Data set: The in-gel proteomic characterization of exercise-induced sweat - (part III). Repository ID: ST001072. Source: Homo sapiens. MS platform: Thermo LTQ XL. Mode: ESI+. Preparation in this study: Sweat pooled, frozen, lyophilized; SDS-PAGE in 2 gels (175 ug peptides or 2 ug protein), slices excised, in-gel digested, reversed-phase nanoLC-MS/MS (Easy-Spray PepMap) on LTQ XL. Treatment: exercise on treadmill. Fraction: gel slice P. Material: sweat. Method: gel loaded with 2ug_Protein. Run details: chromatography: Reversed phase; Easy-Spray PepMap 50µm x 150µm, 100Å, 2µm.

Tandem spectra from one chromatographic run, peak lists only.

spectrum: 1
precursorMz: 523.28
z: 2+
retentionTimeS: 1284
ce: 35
mass: [845.56, 758.51, 590.44, 514.39, 505.45, 423.39, 414.39, 405.94, 379.83, 238.08]
intensity: [10, 23, 10, 11, 36, 33, 100, 6, 17, 6]

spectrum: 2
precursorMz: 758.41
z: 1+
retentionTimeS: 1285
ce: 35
mass: [741.47, 740.52, 739.48, 728.43, 724.37, 723.45, 722.40, 714.41, 698.53, 697.90, 696.54, 683.56, 680.53, 567.39, 566.32, 497.46, 480.34, 434.10]
intensity: [100, 100, 11, 10, 8, 15, 13, 38, 16, 10, 8, 11, 8, 8, 14, 8, 13, 8]

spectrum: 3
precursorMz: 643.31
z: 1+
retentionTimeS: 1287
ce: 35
mass: [626.47, 625.60, 431.35, 414.36, 413.34, 396.21]
intensity: [23, 11, 100, 9, 23, 6]

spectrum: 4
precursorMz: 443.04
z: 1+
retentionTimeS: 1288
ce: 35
mass: [426.14, 425.30, 336.12, 323.02, 265.99, 264.95, 232.02, 199.97, 156.01]
intensity: [36, 12, 12, 15, 100, 27, 8, 35, 6]

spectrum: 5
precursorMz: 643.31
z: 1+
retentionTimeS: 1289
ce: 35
mass: [626.43, 625.63, 431.30, 414.27, 413.30, 396.33]
intensity: [23, 9, 100, 9, 24, 6]

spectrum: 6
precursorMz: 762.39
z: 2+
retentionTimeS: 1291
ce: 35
mass: [1093.60, 1039.63, 910.58, 785.40, 784.47, 741.46, 740.47, 614.37, 584.45, 543.31, 431.24]
intensity: [8, 6, 11, 5, 29, 13, 100, 4, 6, 7, 9]

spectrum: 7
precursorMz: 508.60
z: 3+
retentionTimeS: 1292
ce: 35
mass: [785.52, 784.51, 740.50, 643.42, 642.18, 489.12, 392.91, 378.76, 370.90]
intensity: [11, 28, 8, 8, 8, 5, 4, 4, 100]

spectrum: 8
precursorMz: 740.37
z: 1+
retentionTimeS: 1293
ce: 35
mass: [723.48, 722.53, 721.85, 706.44, 680.42, 678.51, 662.52, 643.45, 584.44, 583.54, 566.34, 546.36, 529.32, 511.26, 438.38, 431.28, 414.39, 413.30]
intensity: [37, 98, 12, 8, 42, 7, 9, 7, 33, 15, 18, 61, 18, 13, 7, 100, 10, 26]

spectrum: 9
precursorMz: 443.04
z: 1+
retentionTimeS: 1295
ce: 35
mass: [426.13, 425.33, 336.00, 323.03, 266.01, 265.01, 234.00, 232.01, 200.01, 155.96]
intensity: [38, 11, 12, 16, 100, 28, 5, 10, 39, 6]

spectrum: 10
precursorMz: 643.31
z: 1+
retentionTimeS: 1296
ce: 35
mass: [626.46, 625.65, 469.29, 431.34, 414.33, 413.27, 396.27]
intensity: [24, 10, 4, 100, 8, 23, 6]

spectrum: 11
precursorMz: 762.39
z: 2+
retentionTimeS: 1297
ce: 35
mass: [1093.64, 1039.63, 910.57, 784.50, 741.51, 740.50, 614.42, 584.48, 543.33, 431.33]
intensity: [10, 6, 11, 28, 10, 100, 5, 7, 6, 8]

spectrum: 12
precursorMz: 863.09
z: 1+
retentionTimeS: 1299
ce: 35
mass: [846.38, 845.48, 844.52, 843.85, 842.16, 833.36, 832.36, 826.62, 813.62, 798.65, 764.35, 749.33, 748.22, 741.47, 740.49, 736.39, 652.96, 652.06]
intensity: [18, 74, 85, 22, 16, 14, 13, 15, 52, 11, 100, 14, 12, 26, 45, 16, 16, 25]

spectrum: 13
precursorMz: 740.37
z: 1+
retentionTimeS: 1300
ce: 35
mass: [723.49, 722.57, 721.84, 706.48, 680.46, 678.55, 662.44, 643.42, 584.38, 583.49, 566.29, 546.38, 529.30, 511.36, 431.34, 414.32, 413.30, 396.27]
intensity: [36, 90, 19, 8, 40, 8, 9, 8, 32, 12, 17, 63, 20, 13, 100, 9, 22, 8]

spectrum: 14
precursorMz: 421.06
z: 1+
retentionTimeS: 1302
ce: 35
mass: [404.01, 403.00, 210.00]
intensity: [29, 8, 100]

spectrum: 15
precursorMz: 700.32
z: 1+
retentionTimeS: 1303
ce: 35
mass: [682.49, 681.85, 664.50, 571.41, 380.26, 347.21, 330.17, 312.14, 232.16, 215.10]
intensity: [30, 10, 5, 9, 8, 23, 5, 6, 100, 7]

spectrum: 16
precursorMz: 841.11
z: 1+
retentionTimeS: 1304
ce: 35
mass: [824.35, 823.44, 822.54, 821.73, 820.55, 809.52, 808.77, 805.40, 794.93, 792.37, 791.22, 783.78, 777.53, 776.48, 743.60, 742.56, 726.48, 629.57]
intensity: [33, 80, 100, 48, 26, 32, 22, 21, 20, 31, 16, 17, 22, 21, 15, 45, 22, 16]

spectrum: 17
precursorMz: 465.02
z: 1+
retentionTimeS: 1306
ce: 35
mass: [448.08, 447.10, 445.05]
intensity: [7, 22, 100]

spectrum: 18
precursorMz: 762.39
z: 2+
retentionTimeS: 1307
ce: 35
mass: [1093.64, 1039.67, 910.63, 784.55, 745.25, 744.43, 741.49, 740.50, 642.11, 614.39, 584.44, 543.33, 431.28]
intensity: [9, 8, 12, 33, 4, 6, 12, 100, 5, 6, 7, 8, 8]

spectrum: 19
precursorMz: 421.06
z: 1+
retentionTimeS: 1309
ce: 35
mass: [404.10, 403.30, 209.99]
intensity: [31, 11, 100]

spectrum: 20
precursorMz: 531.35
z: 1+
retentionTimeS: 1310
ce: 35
mass: [513.37, 496.41, 495.44, 418.30, 385.27, 367.12, 357.21, 340.23, 339.29, 331.23, 322.09, 314.21, 313.44, 296.22, 272.11, 218.19, 201.14, 200.16]
intensity: [100, 7, 10, 14, 30, 11, 24, 5, 7, 27, 6, 12, 5, 28, 24, 24, 7, 9]

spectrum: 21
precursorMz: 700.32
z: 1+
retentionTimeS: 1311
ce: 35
mass: [682.45, 571.39, 380.19, 347.22, 330.22, 312.23, 232.12, 215.10]
intensity: [31, 7, 10, 23, 5, 5, 100, 5]

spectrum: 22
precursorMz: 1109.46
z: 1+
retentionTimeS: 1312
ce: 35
mass: [1091.58, 1045.59, 704.18, 686.41, 635.23]
intensity: [5, 100, 4, 4, 8]

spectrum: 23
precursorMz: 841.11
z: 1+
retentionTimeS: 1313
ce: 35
mass: [830.47, 824.56, 823.45, 822.55, 821.51, 819.99, 812.62, 810.49, 805.37, 797.55, 796.50, 792.36, 791.37, 777.57, 776.68, 742.42, 727.24, 726.28]
intensity: [16, 17, 100, 76, 52, 35, 18, 17, 22, 14, 13, 38, 28, 23, 32, 33, 16, 19]

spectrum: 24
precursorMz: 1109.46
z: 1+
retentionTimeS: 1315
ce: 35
mass: [1091.53, 1045.52, 704.23, 686.41, 635.25]
intensity: [5, 100, 5, 5, 8]

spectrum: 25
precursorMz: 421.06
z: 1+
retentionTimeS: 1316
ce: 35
mass: [404.09, 403.31, 209.98]
intensity: [29, 12, 100]

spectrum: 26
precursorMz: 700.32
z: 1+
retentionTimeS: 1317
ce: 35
mass: [682.44, 681.75, 571.43, 380.15, 347.30, 330.26, 312.10, 284.25, 232.16, 215.18]
intensity: [29, 7, 6, 8, 24, 6, 4, 4, 100, 6]

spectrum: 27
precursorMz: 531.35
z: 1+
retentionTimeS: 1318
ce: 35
mass: [513.36, 496.36, 495.39, 418.36, 385.19, 367.17, 357.30, 340.26, 339.49, 331.25, 322.06, 314.18, 296.11, 272.13, 254.19, 218.14, 201.13, 200.13]
intensity: [100, 7, 11, 15, 29, 12, 25, 5, 7, 28, 6, 11, 29, 22, 5, 23, 7, 9]

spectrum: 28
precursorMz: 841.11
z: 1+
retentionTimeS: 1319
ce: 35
mass: [824.24, 823.22, 822.19, 821.42, 820.61, 810.61, 807.60, 805.40, 804.48, 796.58, 792.40, 791.43, 777.54, 776.68, 774.05, 742.35, 725.23, 629.12]
intensity: [25, 100, 61, 25, 28, 12, 14, 19, 11, 17, 34, 27, 15, 16, 12, 20, 15, 15]

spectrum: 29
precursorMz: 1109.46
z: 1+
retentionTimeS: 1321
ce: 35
mass: [1091.52, 1045.59, 704.24, 686.48, 635.24]
intensity: [5, 100, 4, 4, 8]

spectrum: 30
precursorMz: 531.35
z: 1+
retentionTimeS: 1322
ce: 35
mass: [513.39, 512.75, 496.40, 495.37, 418.32, 385.18, 367.17, 357.28, 340.22, 339.33, 331.21, 322.10, 314.16, 296.15, 272.11, 218.05, 201.22, 200.24]
intensity: [100, 11, 7, 13, 16, 32, 15, 26, 7, 7, 30, 6, 13, 33, 24, 26, 8, 11]

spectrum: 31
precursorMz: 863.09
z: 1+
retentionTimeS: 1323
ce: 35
mass: [846.48, 845.37, 844.57, 843.88, 842.49, 828.66, 827.12, 813.60, 799.53, 798.76, 798.11, 764.35, 741.55, 740.53, 736.43, 652.68, 651.98, 443.10]
intensity: [12, 49, 28, 45, 16, 17, 20, 42, 11, 13, 13, 100, 14, 28, 16, 11, 17, 16]

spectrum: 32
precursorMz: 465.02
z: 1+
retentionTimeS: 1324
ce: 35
mass: [448.15, 447.02, 445.06]
intensity: [8, 22, 100]

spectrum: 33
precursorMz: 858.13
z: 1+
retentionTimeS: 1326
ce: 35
mass: [841.61, 840.71, 839.67, 838.93, 837.14, 830.63, 829.53, 828.73, 827.48, 823.24, 809.01, 808.31, 794.44, 793.26, 776.40, 760.48, 647.35, 437.08]
intensity: [30, 100, 68, 29, 17, 21, 21, 16, 14, 13, 78, 73, 44, 21, 17, 21, 39, 53]

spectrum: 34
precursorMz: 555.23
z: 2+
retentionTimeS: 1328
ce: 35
mass: [963.32, 945.43, 835.30, 817.22, 722.27, 635.26, 622.48, 617.29, 546.25, 537.60, 525.37, 523.43, 488.08, 475.36, 433.26, 426.31, 375.78, 275.19]
intensity: [24, 18, 30, 100, 13, 95, 46, 12, 43, 93, 12, 25, 20, 70, 15, 16, 14, 26]

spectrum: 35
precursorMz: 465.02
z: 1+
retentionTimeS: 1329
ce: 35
mass: [448.05, 447.00, 445.06]
intensity: [7, 22, 100]

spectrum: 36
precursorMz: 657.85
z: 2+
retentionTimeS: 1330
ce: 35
mass: [1168.71, 1115.66, 1026.71, 968.62, 853.48, 782.49, 649.01, 640.36, 639.22, 622.65, 606.03, 533.29, 515.42, 490.18, 462.38, 401.23, 347.29, 200.11]
intensity: [7, 62, 7, 29, 34, 100, 9, 10, 10, 8, 9, 37, 7, 9, 14, 4, 6, 5]

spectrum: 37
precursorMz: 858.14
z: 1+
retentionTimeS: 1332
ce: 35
mass: [841.37, 840.47, 839.47, 837.73, 835.91, 834.24, 831.70, 829.49, 822.39, 813.49, 812.42, 809.33, 808.57, 794.60, 793.43, 760.29, 647.34, 437.24]
intensity: [31, 91, 100, 18, 59, 21, 37, 24, 18, 21, 16, 26, 90, 50, 31, 25, 44, 54]

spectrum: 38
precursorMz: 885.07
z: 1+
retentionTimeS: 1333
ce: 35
mass: [868.12, 867.29, 866.28, 865.10, 864.33, 849.32, 846.58, 840.64, 835.91, 835.16, 821.49, 813.47, 787.18, 786.26, 674.58, 465.06, 463.58, 445.16]
intensity: [29, 63, 100, 55, 21, 17, 14, 14, 19, 24, 14, 19, 16, 21, 28, 23, 19, 43]

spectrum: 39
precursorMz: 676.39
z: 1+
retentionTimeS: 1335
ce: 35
mass: [658.36, 628.47, 530.31, 512.26, 502.36, 494.24, 485.26, 484.37, 401.17, 399.22, 389.27, 383.12, 288.20, 276.15, 270.04, 258.17, 243.10, 240.08]
intensity: [100, 21, 40, 48, 67, 28, 18, 16, 36, 25, 58, 14, 26, 49, 53, 60, 14, 18]

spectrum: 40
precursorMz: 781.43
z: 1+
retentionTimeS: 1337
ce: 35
mass: [717.53, 571.27, 536.41, 389.21]
intensity: [100, 4, 4, 7]

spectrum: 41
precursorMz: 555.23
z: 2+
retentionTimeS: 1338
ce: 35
mass: [963.42, 945.49, 835.17, 817.23, 635.34, 622.40, 546.36, 537.95, 537.34, 536.63, 525.26, 523.30, 488.30, 475.39, 433.35, 426.24, 275.19, 258.14]
intensity: [20, 12, 35, 89, 100, 45, 58, 51, 50, 15, 14, 24, 15, 74, 15, 17, 26, 13]

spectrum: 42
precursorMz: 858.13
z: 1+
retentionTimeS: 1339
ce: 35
mass: [841.63, 840.50, 839.52, 837.75, 836.88, 829.57, 819.98, 808.99, 808.35, 794.54, 793.38, 778.06, 760.38, 759.36, 733.49, 647.38, 475.11, 437.25]
intensity: [19, 57, 100, 13, 12, 12, 9, 32, 34, 24, 20, 10, 12, 12, 12, 32, 10, 33]

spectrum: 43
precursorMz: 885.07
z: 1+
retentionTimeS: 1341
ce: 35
mass: [868.10, 867.10, 866.18, 865.04, 864.42, 863.47, 862.48, 849.09, 836.34, 835.43, 813.14, 787.31, 786.04, 770.31, 674.20, 465.07, 464.14, 444.97]
intensity: [33, 100, 77, 36, 29, 24, 17, 22, 25, 28, 24, 18, 25, 21, 27, 66, 32, 30]

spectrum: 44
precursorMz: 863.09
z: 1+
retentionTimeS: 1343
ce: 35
mass: [845.57, 844.61, 843.32, 834.43, 814.27, 813.48, 798.62, 764.34, 748.34, 741.53, 740.53, 736.64, 653.01, 651.96, 650.48, 445.08, 443.31, 442.59]
intensity: [46, 100, 26, 14, 13, 26, 19, 78, 13, 11, 18, 21, 10, 26, 12, 12, 11, 16]

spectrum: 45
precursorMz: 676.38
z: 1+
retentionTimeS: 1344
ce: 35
mass: [658.50, 628.42, 530.44, 512.26, 502.34, 494.31, 485.28, 484.22, 401.24, 399.23, 389.25, 383.11, 373.18, 288.02, 276.21, 270.03, 258.14, 240.13]
intensity: [100, 26, 41, 62, 80, 32, 17, 19, 41, 21, 75, 18, 19, 34, 57, 55, 75, 24]

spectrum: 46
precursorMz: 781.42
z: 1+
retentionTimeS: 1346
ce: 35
mass: [763.51, 717.58, 536.25, 389.34]
intensity: [4, 100, 5, 5]

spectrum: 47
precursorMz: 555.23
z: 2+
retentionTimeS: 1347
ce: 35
mass: [963.29, 835.25, 817.22, 722.36, 635.23, 622.42, 546.15, 537.57, 536.37, 525.40, 523.37, 514.72, 488.07, 475.34, 433.27, 426.38, 375.78, 275.14]
intensity: [26, 33, 91, 14, 97, 48, 59, 100, 14, 15, 26, 17, 23, 81, 15, 15, 14, 25]

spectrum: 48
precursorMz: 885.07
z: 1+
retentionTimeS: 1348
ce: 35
mass: [868.77, 868.17, 867.13, 866.18, 864.75, 849.27, 840.63, 839.77, 835.54, 787.34, 786.30, 770.78, 708.31, 674.40, 465.14, 464.12, 445.13, 443.07]
intensity: [9, 22, 100, 22, 63, 12, 11, 9, 13, 14, 16, 16, 13, 19, 47, 14, 30, 9]

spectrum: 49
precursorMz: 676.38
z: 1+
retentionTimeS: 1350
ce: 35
mass: [658.42, 628.57, 530.46, 512.29, 502.42, 494.25, 485.24, 484.35, 417.06, 401.34, 399.02, 389.32, 373.20, 287.93, 276.13, 270.23, 258.11, 240.13]
intensity: [100, 19, 34, 54, 69, 28, 17, 18, 18, 25, 34, 60, 18, 32, 46, 43, 53, 22]

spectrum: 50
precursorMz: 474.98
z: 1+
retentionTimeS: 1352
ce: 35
mass: [458.04, 457.26, 456.49, 440.05, 439.00, 429.81, 297.95, 295.93, 275.33, 265.96, 263.92, 258.13, 257.23]
intensity: [100, 28, 6, 4, 5, 7, 10, 21, 5, 21, 4, 8, 5]

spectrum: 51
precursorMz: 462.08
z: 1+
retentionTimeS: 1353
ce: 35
mass: [445.05, 444.05, 428.05, 427.08, 419.20, 178.12]
intensity: [100, 38, 27, 10, 5, 15]

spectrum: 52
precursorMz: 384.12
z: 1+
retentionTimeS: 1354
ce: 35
mass: [366.28, 365.57, 348.08, 339.99, 339.04, 306.11, 267.01, 250.10, 249.03, 239.18]
intensity: [21, 9, 5, 4, 7, 10, 100, 11, 13, 6]

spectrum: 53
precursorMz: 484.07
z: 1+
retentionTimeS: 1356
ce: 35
mass: [475.59, 474.73, 467.18, 466.24, 465.37, 425.19, 393.05, 377.04, 334.02, 322.99, 307.05, 302.04, 276.15, 273.06, 258.13, 234.11, 232.09, 200.05]
intensity: [12, 11, 100, 60, 29, 26, 51, 37, 17, 50, 21, 14, 11, 19, 17, 13, 24, 19]

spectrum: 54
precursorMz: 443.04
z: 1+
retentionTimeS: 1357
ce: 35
mass: [426.12, 425.40, 336.03, 323.03, 266.00, 264.95, 232.03, 199.99, 156.03]
intensity: [36, 11, 11, 14, 100, 27, 9, 34, 6]

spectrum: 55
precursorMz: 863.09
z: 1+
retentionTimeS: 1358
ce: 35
mass: [845.85, 844.92, 843.99, 843.26, 828.40, 827.18, 826.11, 813.28, 798.50, 764.60, 763.80, 748.84, 747.97, 741.48, 740.49, 651.40, 445.08, 443.06]
intensity: [42, 100, 26, 28, 16, 17, 17, 17, 24, 62, 18, 16, 17, 18, 30, 17, 18, 20]

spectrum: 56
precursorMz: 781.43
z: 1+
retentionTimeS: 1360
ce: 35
mass: [717.55, 635.50, 563.32, 536.30, 393.27, 389.18]
intensity: [100, 5, 5, 4, 6, 6]

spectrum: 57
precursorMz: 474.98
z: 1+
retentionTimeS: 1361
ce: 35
mass: [458.05, 457.24, 439.01, 430.00, 297.98, 296.89, 295.84, 265.89, 263.96, 258.20, 257.25]
intensity: [100, 31, 4, 8, 13, 5, 23, 23, 5, 6, 4]

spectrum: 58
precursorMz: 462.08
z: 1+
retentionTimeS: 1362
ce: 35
mass: [445.08, 444.05, 428.11, 427.08, 178.11]
intensity: [100, 35, 26, 13, 14]

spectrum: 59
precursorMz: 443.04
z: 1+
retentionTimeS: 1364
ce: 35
mass: [426.09, 425.27, 336.10, 322.97, 265.99, 264.98, 232.01, 200.04, 156.03]
intensity: [36, 12, 12, 14, 100, 28, 9, 37, 5]

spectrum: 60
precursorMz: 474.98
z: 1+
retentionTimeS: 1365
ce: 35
mass: [458.01, 456.97, 438.97, 429.88, 297.93, 295.90, 265.91, 263.90, 258.22]
intensity: [100, 22, 5, 6, 10, 21, 20, 5, 6]

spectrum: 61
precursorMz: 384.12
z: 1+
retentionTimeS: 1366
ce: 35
mass: [367.22, 366.06, 348.01, 340.11, 339.12, 338.35, 306.17, 267.02, 250.02, 249.07, 238.98]
intensity: [5, 28, 7, 4, 6, 5, 10, 100, 11, 13, 7]

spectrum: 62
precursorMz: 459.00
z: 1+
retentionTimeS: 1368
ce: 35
mass: [442.07, 441.06, 383.02, 352.10, 338.96, 331.12, 250.11]
intensity: [31, 16, 100, 17, 37, 8, 12]

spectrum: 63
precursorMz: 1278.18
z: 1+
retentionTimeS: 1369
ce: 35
mass: [1260.54, 1259.52, 1257.58, 1254.59, 1244.74, 1242.58, 1241.71, 1233.56, 1219.37, 1213.71, 1179.45, 1177.56, 1173.93, 1143.68, 1036.40, 857.47, 855.67, 516.42]
intensity: [40, 39, 32, 21, 31, 29, 44, 24, 16, 96, 100, 19, 38, 25, 17, 41, 17, 19]

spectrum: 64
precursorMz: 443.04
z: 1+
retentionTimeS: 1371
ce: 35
mass: [426.10, 425.37, 336.08, 323.03, 266.03, 265.02, 232.01, 199.93, 155.99]
intensity: [35, 10, 11, 16, 100, 26, 9, 33, 5]

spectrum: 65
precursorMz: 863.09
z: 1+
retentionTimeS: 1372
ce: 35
mass: [845.89, 845.10, 844.10, 828.39, 827.07, 817.96, 813.94, 798.63, 764.23, 747.26, 740.55, 736.49, 653.01, 652.19, 650.77, 594.63, 445.06, 443.04]
intensity: [27, 100, 61, 16, 19, 28, 33, 25, 90, 27, 18, 15, 28, 17, 21, 14, 19, 30]

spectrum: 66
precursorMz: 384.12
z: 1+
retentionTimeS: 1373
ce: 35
mass: [367.11, 366.14, 365.22, 348.10, 339.94, 338.98, 306.11, 266.99, 250.03, 249.04, 239.08]
intensity: [6, 27, 5, 6, 5, 9, 9, 100, 12, 13, 6]

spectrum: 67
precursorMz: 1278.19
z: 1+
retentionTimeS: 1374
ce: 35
mass: [1259.48, 1257.56, 1241.73, 1240.81, 1239.21, 1233.72, 1216.05, 1214.53, 1213.56, 1197.46, 1187.85, 1182.34, 1179.43, 1157.61, 1131.72, 1100.99, 1086.06, 857.49]
intensity: [43, 40, 23, 25, 23, 25, 18, 16, 17, 13, 20, 19, 100, 43, 15, 22, 20, 27]

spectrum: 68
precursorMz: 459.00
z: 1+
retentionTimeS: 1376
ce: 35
mass: [442.07, 441.34, 382.95, 352.14, 338.97, 331.03, 250.01]
intensity: [31, 16, 100, 20, 39, 8, 11]

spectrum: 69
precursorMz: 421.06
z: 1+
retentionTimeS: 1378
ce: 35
mass: [404.02, 403.00, 210.01]
intensity: [33, 9, 100]

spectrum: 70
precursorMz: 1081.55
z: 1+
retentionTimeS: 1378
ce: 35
mass: [1064.63, 1063.61, 1037.58, 918.49, 917.57, 900.55, 867.59, 807.41, 790.51, 789.50, 780.41, 772.45, 677.35, 676.40, 665.43, 659.34, 593.32, 502.43]
intensity: [56, 52, 48, 23, 17, 21, 47, 54, 32, 58, 20, 39, 25, 28, 100, 22, 26, 17]

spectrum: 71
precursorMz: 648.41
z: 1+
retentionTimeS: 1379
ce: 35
mass: [630.41, 613.51, 535.37, 502.26, 474.29, 457.38, 445.21, 422.22, 417.38, 389.26, 374.17, 361.26, 332.25, 329.19, 275.19, 227.13, 219.06, 204.09]
intensity: [14, 7, 6, 13, 19, 9, 15, 100, 14, 18, 21, 11, 9, 15, 32, 9, 6, 11]

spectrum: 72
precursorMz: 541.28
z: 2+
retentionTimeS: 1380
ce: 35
mass: [868.56, 867.51, 866.90, 780.45, 665.40, 532.47, 523.68, 215.01, 187.07]
intensity: [6, 100, 7, 7, 5, 59, 4, 13, 16]

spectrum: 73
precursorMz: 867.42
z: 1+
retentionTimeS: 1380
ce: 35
mass: [850.57, 849.51, 704.44, 703.59, 665.44, 648.45, 593.37, 576.34, 575.32, 565.30, 548.28, 502.22, 480.17, 391.14, 388.30, 278.09, 275.17, 258.27]
intensity: [12, 7, 13, 7, 100, 5, 26, 16, 4, 7, 7, 7, 10, 4, 6, 6, 5, 4]

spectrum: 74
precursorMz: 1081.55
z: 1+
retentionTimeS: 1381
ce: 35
mass: [1064.59, 1063.60, 1037.58, 918.53, 917.45, 900.51, 867.55, 807.45, 790.44, 789.39, 772.44, 771.62, 677.32, 676.33, 665.46, 659.43, 593.40, 502.34]
intensity: [56, 56, 54, 24, 24, 21, 45, 58, 30, 63, 40, 19, 25, 33, 100, 26, 24, 22]
